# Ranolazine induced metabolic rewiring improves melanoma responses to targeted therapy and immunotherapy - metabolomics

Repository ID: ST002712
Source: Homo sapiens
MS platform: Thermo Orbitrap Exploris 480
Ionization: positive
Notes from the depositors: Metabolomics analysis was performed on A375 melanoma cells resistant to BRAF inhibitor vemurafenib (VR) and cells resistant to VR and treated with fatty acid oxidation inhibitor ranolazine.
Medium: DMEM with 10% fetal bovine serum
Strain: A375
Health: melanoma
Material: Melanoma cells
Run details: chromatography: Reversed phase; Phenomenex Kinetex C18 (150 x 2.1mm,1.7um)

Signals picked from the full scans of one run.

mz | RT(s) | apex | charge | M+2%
139.098 | 153 | 4.0e4 | - | -
97.076 | 153 | 5.9e5 | 1 | -
122.071 | 153 | 2.8e5 | - | -
136.087 | 153 | 2.2e5 | - | -
138.103 | 153 | 1.8e5 | - | -
327.251 | 153 | 1.7e5 | 1 | -
322.295 | 153 | 1.4e5 | - | -
125.107 | 153 | 1.1e5 | - | -
84.064 | 153 | 9.9e4 | - | -
740.523 | 153 | 9.2e4 | - | -
305.269 | 154 | 1.1e5 | - | -
463.131 | 154 | 1.0e5 | - | -
571.887 | 154 | 8.9e4 | - | -
480.157 | 154 | 6.2e4 | - | -
199.603 | 154 | 6.0e4 | - | -
485.112 | 154 | 4.3e4 | - | -
188.000 | 154 | 4.6e5 | - | -
240.630 | 154 | 3.7e5 | 2 | -
381.131 | 154 | 2.1e5 | 1 | -
558.879 | 154 | 1.7e5 | 2 | -
211.206 | 154 | 1.4e5 | - | -
140.068 | 154 | 9.5e4 | - | -
219.119 | 154 | 9.1e4 | - | -
557.871 | 154 | 5.8e4 | 2 | -
740.557 | 154 | 5.5e4 | - | -
544.863 | 154 | 5.4e4 | 2 | -
710.002 | 154 | 5.3e4 | 2 | -
194.115 | 154 | 5.0e4 | - | -
425.215 | 154 | 7.7e5 | - | -
330.213 | 154 | 4.7e5 | 2 | -
303.253 | 154 | 1.8e5 | - | -
350.726 | 154 | 1.3e5 | 2 | -
72.044 | 154 | 1.3e5 | - | -
131.082 | 154 | 1.2e5 | - | -
129.066 | 154 | 9.5e4 | - | -
221.116 | 154 | 9.5e4 | - | -
141.085 | 154 | 7.1e4 | - | -
71.060 | 154 | 6.9e4 | - | -
196.156 | 154 | 6.4e4 | - | -
156.150 | 154 | 4.9e4 | - | -
171.160 | 154 | 4.8e4 | - | -
210.171 | 154 | 4.5e4 | - | -
183.160 | 154 | 4.4e4 | - | -
128.118 | 154 | 8.0e5 | 1 | -
126.103 | 154 | 5.8e5 | - | -
112.087 | 154 | 4.2e5 | - | -
153.113 | 154 | 3.6e5 | - | -
165.113 | 154 | 2.0e5 | - | -
285.242 | 154 | 1.7e5 | - | -
151.098 | 154 | 1.7e5 | - | -
140.118 | 154 | 1.6e5 | - | -
155.129 | 154 | 1.5e5 | - | -
152.118 | 154 | 1.3e5 | - | -
114.103 | 154 | 1.2e5 | - | -
572.388 | 154 | 8.2e4 | - | -
300.113 | 154 | 8.0e4 | - | -
241.630 | 154 | 7.9e4 | - | -
137.082 | 154 | 6.3e4 | - | -
856.583 | 154 | 5.0e4 | - | -
130.134 | 154 | 4.1e4 | - | -
804.552 | 155 | 6.9e4 | - | -
294.155 | 155 | 5.5e4 | - | -
426.358 | 156 | 9.8e4 | - | -
378.321 | 156 | 3.5e5 | 1 | -
600.468 | 156 | 1.3e5 | 1 | -
423.308 | 156 | 7.1e4 | - | -
644.495 | 156 | 5.8e4 | - | -
441.189 | 156 | 5.5e4 | - | -
705.582 | 156 | 4.6e4 | - | -
432.764 | 156 | 4.1e4 | - | -
112.520 | 157 | 6.1e4 | - | -
394.242 | 157 | 5.9e4 | - | -
407.249 | 157 | 5.0e4 | - | -
120.056 | 157 | 8.2e4 | - | -
758.062 | 157 | 5.7e4 | - | -
801.053 | 157 | 4.1e4 | - | -
556.442 | 157 | 3.6e5 | 1 | -
202.135 | 157 | 6.8e4 | - | -
561.398 | 157 | 6.6e4 | - | -
155.993 | 157 | 4.3e4 | - | -
512.416 | 158 | 7.5e5 | 1 | 6
184.986 | 158 | 4.6e5 | - | -
517.371 | 158 | 1.5e5 | 1 | -
421.265 | 158 | 6.1e4 | - | -
121.966 | 158 | 4.1e4 | - | -
129.102 | 158 | 4.7e4 | - | -
473.345 | 158 | 3.8e5 | 1 | -
407.279 | 158 | 6.4e4 | - | -
428.269 | 158 | 4.7e4 | - | -
123.079 | 158 | 5.5e5 | - | -
101.035 | 158 | 1.6e5 | - | -
100.063 | 158 | 1.5e5 | - | -
227.408 | 158 | 1.3e5 | - | -
108.068 | 158 | 9.5e4 | - | -
195.123 | 158 | 9.0e4 | - | -
103.087 | 158 | 7.3e4 | - | -
68.049 | 158 | 6.9e4 | - | -
112.520 | 159 | 5.7e4 | - | -
150.128 | 159 | 5.5e4 | - | -
429.319 | 159 | 8.8e5 | 1 | -
385.293 | 159 | 5.7e5 | 1 | -
407.756 | 159 | 2.5e5 | - | -
363.311 | 159 | 2.4e5 | 1 | -
332.331 | 159 | 1.3e5 | 1 | -
343.286 | 159 | 1.2e5 | - | -
407.337 | 159 | 8.0e4 | - | -
769.053 | 159 | 5.3e4 | - | -
419.756 | 159 | 5.2e4 | 2 | -
415.261 | 159 | 5.1e4 | - | -
818.606 | 159 | 4.5e4 | - | -
146.980 | 159 | 4.9e5 | 1 | -
336.311 | 159 | 3.1e5 | 1 | -
341.266 | 159 | 2.7e5 | - | -
70.065 | 159 | 2.5e5 | - | -
167.129 | 159 | 2.5e5 | - | -
151.098 | 159 | 2.0e5 | - | -
169.145 | 159 | 1.7e5 | - | -
154.134 | 159 | 1.3e5 | - | -
181.145 | 159 | 1.2e5 | - | -
178.109 | 159 | 1.2e5 | - | -
177.113 | 159 | 1.2e5 | - | -
180.124 | 159 | 9.1e4 | - | -
166.134 | 159 | 9.1e4 | - | -
227.410 | 159 | 9.0e4 | - | -
206.140 | 159 | 7.1e4 | - | -
139.123 | 159 | 5.5e4 | - | -
188.093 | 159 | 5.1e4 | - | -
164.118 | 159 | 5.0e4 | - | -
183.160 | 159 | 4.9e4 | - | -
195.160 | 159 | 4.7e4 | - | -
220.156 | 159 | 4.5e4 | - | -
159.067 | 159 | 4.5e4 | - | -
401.246 | 159 | 4.3e4 | - | -
179.064 | 159 | 4.3e4 | - | -
410.732 | 159 | 4.3e4 | - | -
257.267 | 159 | 4.2e4 | - | -
175.131 | 159 | 4.1e4 | - | -
125.071 | 160 | 1.3e5 | - | -
427.246 | 160 | 9.7e4 | - | -
422.290 | 160 | 4.9e4 | - | -
114.103 | 160 | 1.1e5 | - | -
90.008 | 161 | 1.3e5 | - | -
408.759 | 161 | 4.7e4 | - | -
764.523 | 162 | 1.2e5 | - | -
110.022 | 162 | 8.5e4 | - | -
336.326 | 162 | 9.5e5 | 1 | -
376.319 | 162 | 3.2e5 | 1 | -
319.284 | 162 | 1.5e5 | - | -
90.008 | 162 | 1.3e5 | - | -
342.270 | 162 | 5.2e4 | - | -
227.124 | 162 | 1.3e5 | - | -
427.303 | 163 | 3.1e5 | 1 | -
247.637 | 163 | 4.8e4 | - | -
129.066 | 163 | 1.3e5 | - | -
217.105 | 163 | 1.1e5 | - | -
422.348 | 163 | 7.0e4 | - | -
387.311 | 163 | 6.5e4 | - | -
163.098 | 163 | 5.6e5 | - | -
100.063 | 163 | 2.4e5 | - | -
161.082 | 163 | 2.1e5 | - | -
100.039 | 163 | 1.8e5 | - | -
114.103 | 163 | 1.2e5 | - | -
138.066 | 163 | 1.0e5 | - | -
150.103 | 163 | 9.7e4 | - | -
117.066 | 163 | 9.6e4 | - | -
227.411 | 163 | 8.7e4 | - | -
188.093 | 163 | 6.5e4 | - | -
741.526 | 163 | 5.4e4 | - | -
191.129 | 163 | 5.2e4 | - | -
123.055 | 163 | 4.8e4 | - | -
141.066 | 163 | 4.8e4 | - | -
269.211 | 163 | 4.6e4 | - | -
116.071 | 163 | 4.5e4 | - | -
87.092 | 164 | 9.1e5 | - | -
128.118 | 164 | 6.6e5 | - | -
95.061 | 164 | 2.3e5 | - | -
121.064 | 164 | 7.2e4 | - | -
850.555 | 164 | 5.4e4 | - | -
399.764 | 164 | 5.0e4 | - | -
166.097 | 164 | 1.8e5 | - | -
96.068 | 164 | 1.6e5 | - | -
131.082 | 164 | 1.4e5 | - | -
135.079 | 164 | 8.4e4 | - | -
200.093 | 164 | 7.0e4 | - | -
179.093 | 164 | 3.6e5 | - | -
176.106 | 164 | 1.6e5 | - | -
202.109 | 164 | 1.3e5 | - | -
177.077 | 164 | 4.3e4 | - | -
178.134 | 164 | 4.3e4 | - | -
195.160 | 164 | 4.3e4 | - | -
478.322 | 164 | 6.2e4 | 1 | -
326.378 | 164 | 6.0e4 | - | -
146.980 | 165 | 6.1e5 | - | -
112.018 | 165 | 6.1e5 | - | -
74.096 | 165 | 3.3e5 | - | -
352.321 | 165 | 2.6e5 | 1 | -
102.128 | 165 | 2.1e5 | - | -
112.112 | 165 | 2.1e5 | - | -
374.303 | 165 | 1.3e5 | - | -
111.522 | 165 | 1.3e5 | - | -
